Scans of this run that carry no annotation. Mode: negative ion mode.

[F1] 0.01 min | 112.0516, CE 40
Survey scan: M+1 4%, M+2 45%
strong (>30%): 112.0516
medium (5-30%): 68.9956

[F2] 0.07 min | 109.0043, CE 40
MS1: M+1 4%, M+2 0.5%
strong (>30%): 50.4585 54.5316 59.0136 81.8082 93.2035

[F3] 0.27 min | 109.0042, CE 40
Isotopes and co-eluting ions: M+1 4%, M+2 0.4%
strong (>30%): 53.5914 59.0135 62.4279 67.0185 72.3503 75.3966 80.5165 87.6542 94.2839 101.2039

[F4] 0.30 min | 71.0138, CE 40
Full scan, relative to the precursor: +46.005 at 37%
strong (>30%): 71.0138
medium (5-30%): 70.3546

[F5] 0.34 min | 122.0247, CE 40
strong (>30%): 61.9882 94.0297 122.0246

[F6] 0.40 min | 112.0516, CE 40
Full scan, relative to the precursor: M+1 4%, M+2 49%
strong (>30%): 112.0516
medium (5-30%): 68.9957
weak (<5%): 51.0212

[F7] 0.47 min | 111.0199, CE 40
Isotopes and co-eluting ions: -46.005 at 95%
strong (>30%): 111.0198
weak (<5%): 90.0119

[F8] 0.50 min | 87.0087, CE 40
strong (>30%): 70.2037 87.0085

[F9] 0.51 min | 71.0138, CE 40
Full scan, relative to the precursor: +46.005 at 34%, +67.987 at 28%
strong (>30%): 71.0138
medium (5-30%): 65.3604

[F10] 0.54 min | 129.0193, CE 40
strong (>30%): 85.0294 129.0168
medium (5-30%): 68.9205

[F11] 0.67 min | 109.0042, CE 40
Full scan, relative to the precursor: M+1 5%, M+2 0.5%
strong (>30%): 53.9287 55.0184 70.6015 71.4057

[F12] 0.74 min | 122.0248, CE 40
strong (>30%): 61.9881 122.0245
medium (5-30%): 54.0472 54.9797

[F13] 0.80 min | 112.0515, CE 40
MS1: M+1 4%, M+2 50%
strong (>30%): 112.0515
medium (5-30%): 68.9957
weak (<5%): 63.9157

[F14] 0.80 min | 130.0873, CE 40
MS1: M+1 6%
strong (>30%): 130.0872
weak (<5%): 94.1496

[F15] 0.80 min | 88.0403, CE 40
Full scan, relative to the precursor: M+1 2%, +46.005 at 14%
strong (>30%): 88.0403
weak (<5%): 79.8448

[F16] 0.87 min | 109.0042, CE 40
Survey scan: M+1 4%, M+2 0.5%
strong (>30%): 76.7289

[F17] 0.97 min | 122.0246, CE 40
strong (>30%): 61.9882 122.0246

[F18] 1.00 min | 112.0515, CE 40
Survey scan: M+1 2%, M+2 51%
strong (>30%): 112.0515
medium (5-30%): 68.9957

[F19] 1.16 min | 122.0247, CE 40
strong (>30%): 61.9881 122.0250

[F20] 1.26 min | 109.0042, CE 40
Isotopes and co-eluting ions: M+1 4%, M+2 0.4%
strong (>30%): 52.0744 52.9446 55.6107 62.5936 69.7873 75.5595

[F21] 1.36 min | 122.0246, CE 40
strong (>30%): 61.9882 122.0246
medium (5-30%): 88.8768

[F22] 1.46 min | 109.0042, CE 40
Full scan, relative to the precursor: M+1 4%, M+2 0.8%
strong (>30%): 61.4139 65.9984 67.4067 69.6826 88.6610 105.7153

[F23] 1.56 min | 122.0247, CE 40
strong (>30%): 61.9881 122.0246
medium (5-30%): 64.9680

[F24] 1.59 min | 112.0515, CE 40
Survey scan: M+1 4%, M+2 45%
strong (>30%): 112.0515
medium (5-30%): 68.9956
weak (<5%): 59.9370

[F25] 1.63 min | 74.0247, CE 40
strong (>30%): 74.0247
weak (<5%): 51.7994

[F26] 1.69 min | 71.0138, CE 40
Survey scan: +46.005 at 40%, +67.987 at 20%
strong (>30%): 71.0138
medium (5-30%): 53.0031 55.7944 56.5279

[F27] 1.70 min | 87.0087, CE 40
strong (>30%): 58.2583 69.5928 73.1960 74.4887 78.5036 82.6942 87.0088

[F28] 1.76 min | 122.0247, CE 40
strong (>30%): 61.9881 122.0245
medium (5-30%): 63.8937 114.8904

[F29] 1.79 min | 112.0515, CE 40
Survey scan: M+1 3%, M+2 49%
strong (>30%): 112.0515
medium (5-30%): 68.9957
weak (<5%): 74.8833

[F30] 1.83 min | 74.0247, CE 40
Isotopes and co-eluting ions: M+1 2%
strong (>30%): 74.0247
weak (<5%): 56.8668 61.3820 64.1118 71.9269

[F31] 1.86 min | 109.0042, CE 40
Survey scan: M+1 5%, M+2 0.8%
strong (>30%): 59.0135 62.8401 63.8556 69.4401 72.6795 73.8639 81.8436 88.0525

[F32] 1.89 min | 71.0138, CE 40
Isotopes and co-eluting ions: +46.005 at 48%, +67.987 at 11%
strong (>30%): 71.0138
medium (5-30%): 60.7498

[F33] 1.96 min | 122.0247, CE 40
strong (>30%): 61.9881 122.0246

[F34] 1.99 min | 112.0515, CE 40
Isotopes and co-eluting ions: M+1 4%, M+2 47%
strong (>30%): 112.0515
medium (5-30%): 68.9957

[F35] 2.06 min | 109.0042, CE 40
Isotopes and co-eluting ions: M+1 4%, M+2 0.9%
strong (>30%): 51.7725 62.5718 84.5638

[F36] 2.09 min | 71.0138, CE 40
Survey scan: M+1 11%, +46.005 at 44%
strong (>30%): 71.0138
weak (<5%): 51.3697

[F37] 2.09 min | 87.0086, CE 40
strong (>30%): 85.8858 87.0086 87.0449

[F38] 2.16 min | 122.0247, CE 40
strong (>30%): 61.9881 122.0244
medium (5-30%): 62.9037 94.0299

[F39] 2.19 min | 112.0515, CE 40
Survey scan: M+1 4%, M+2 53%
strong (>30%): 112.0515
medium (5-30%): 68.9957

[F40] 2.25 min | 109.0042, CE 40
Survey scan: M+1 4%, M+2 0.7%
strong (>30%): 50.3319 51.3827 55.0168 58.5956 63.7221 67.0018 72.1281 80.8155 90.5513

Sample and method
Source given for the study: Homo sapiens
Acquired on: Thermo Q Exactive Plus Orbitrap
Study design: Metabolomics of myeloid cells isolated from glioblastoma patients, comparing tumor-infiltrating cells with peripheral blood cells. The study examines the creatine pathway in tumor-associated myeloid cells.
Run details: material: Brain; chromatography: HILIC; Water''s Xbridge amide (100 x 3mm, 3.5 um)
Dataset: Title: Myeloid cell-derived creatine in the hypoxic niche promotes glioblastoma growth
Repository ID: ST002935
